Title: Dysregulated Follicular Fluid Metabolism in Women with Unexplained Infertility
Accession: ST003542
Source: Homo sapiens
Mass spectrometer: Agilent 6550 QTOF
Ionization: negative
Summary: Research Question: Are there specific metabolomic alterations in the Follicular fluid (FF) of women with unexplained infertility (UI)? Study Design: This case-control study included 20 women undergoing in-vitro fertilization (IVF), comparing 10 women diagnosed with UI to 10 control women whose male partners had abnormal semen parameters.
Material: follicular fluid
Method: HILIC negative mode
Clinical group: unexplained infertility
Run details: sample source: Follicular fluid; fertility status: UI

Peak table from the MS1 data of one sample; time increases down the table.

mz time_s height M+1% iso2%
335.928 1007 1.4e3 - -
246.095 1007 1.3e3 - -
163.839 1010 5.6e3 - -
217.849 1010 2.4e3 - -
219.845 1012 4.4e4 - -
255.821 1012 3.2e4 - -
257.819 1012 3.0e4 - -
221.842 1012 2.7e4 - -
245.092 1012 7.0e3 - -
223.839 1012 5.1e3 9 -
220.845 1012 3.6e3 - -
258.819 1012 2.3e3 - -
165.836 1012 2.3e3 - -
222.842 1012 2.2e3 - -
253.826 1012 2.0e3 - -
373.902 1012 1.7e3 - -
337.926 1012 1.2e3 - -
259.815 1015 9.9e3 8 15
166.834 1015 8.6e3 - -
184.876 1015 4.0e3 - -
256.821 1015 2.4e3 - -
186.873 1015 1.9e3 - -
335.930 1015 1.7e3 - -
160.842 1018 1.9e5 - -
164.836 1018 5.5e4 - -
158.846 1018 1.1e4 - -
371.906 1018 2.2e3 - -
162.839 1020 1.8e5 - -
175.827 1025 3.0e3 - -
170.833 1027 2.0e5 5 78
174.828 1027 6.8e4 - -
178.823 1027 1.8e3 - -
168.836 1028 1.2e5 - -
176.825 1028 1.7e4 - -
173.830 1028 8.5e3 - -
136.868 1028 1.2e3 - -
176.044 1029 1.3e3 - -
134.893 1045 1.2e3 - -
175.043 1054 9.9e3 - -
249.038 1065 2.5e3 - -
220.843 1065 2.0e3 - -
134.894 1065 1.2e3 - -
406.903 1066 1.2e3 31 -
220.846 1073 2.0e3 - -
247.040 1074 5.8e3 - -
330.920 1076 1.9e3 - -
159.845 1078 1.1e3 - -
268.965 1082 1.1e3 - -
134.893 1087 1.1e3 - -
306.937 1093 2.5e3 15 -
182.954 1093 2.0e3 - -
228.960 1093 1.9e3 - -
132.884 1096 5.1e3 - -
210.949 1101 2.2e3 - -
198.953 1101 1.9e3 - -
234.933 1101 1.4e3 - -
260.931 1102 1.5e3 - -
130.889 1107 1.1e4 - -
256.768 1108 1.3e3 - -
230.956 1109 1.6e3 - -
134.886 1109 1.2e3 - -
128.892 1113 1.1e4 15 -
184.950 1113 1.7e3 - -
150.860 1114 2.1e3 - -
131.889 1114 1.5e3 - -
154.959 1114 1.4e3 - -
204.826 1114 1.1e3 - -
256.955 1117 1.4e3 - -
228.960 1126 1.6e3 - -
262.784 1126 1.6e3 - -
296.908 1126 1.6e3 - -
200.920 1126 1.5e3 - -
263.852 1129 1.1e3 - -
312.881 1132 2.2e3 - -
170.945 1136 1.1e3 - -
246.926 1142 1.5e3 - -
132.868 1143 6.5e3 - -
136.862 1143 2.5e3 - -
168.948 1143 1.9e3 - -
134.894 1143 1.2e3 - -
146.045 1144 1.2e3 - -
314.879 1146 1.7e3 - -
159.860 1148 1.5e3 - -
196.944 1154 1.1e3 - -
118.030 1154 1.1e3 - -
141.869 1181 1.1e3 - -
245.093 1183 1.8e4 - -
203.082 1190 2.1e3 - -
246.096 1198 3.0e3 - -
116.036 1203 1.2e3 - -
303.051 1225 1.7e3 20 -
247.041 1274 1.2e3 - -
166.924 1284 1.1e3 - -
210.950 1301 1.3e3 - -
143.887 1302 1.1e3 - -
247.039 1304 1.2e3 - -
166.924 1319 1.3e3 - -
200.920 1329 1.3e3 - -
154.928 1352 1.2e3 - -
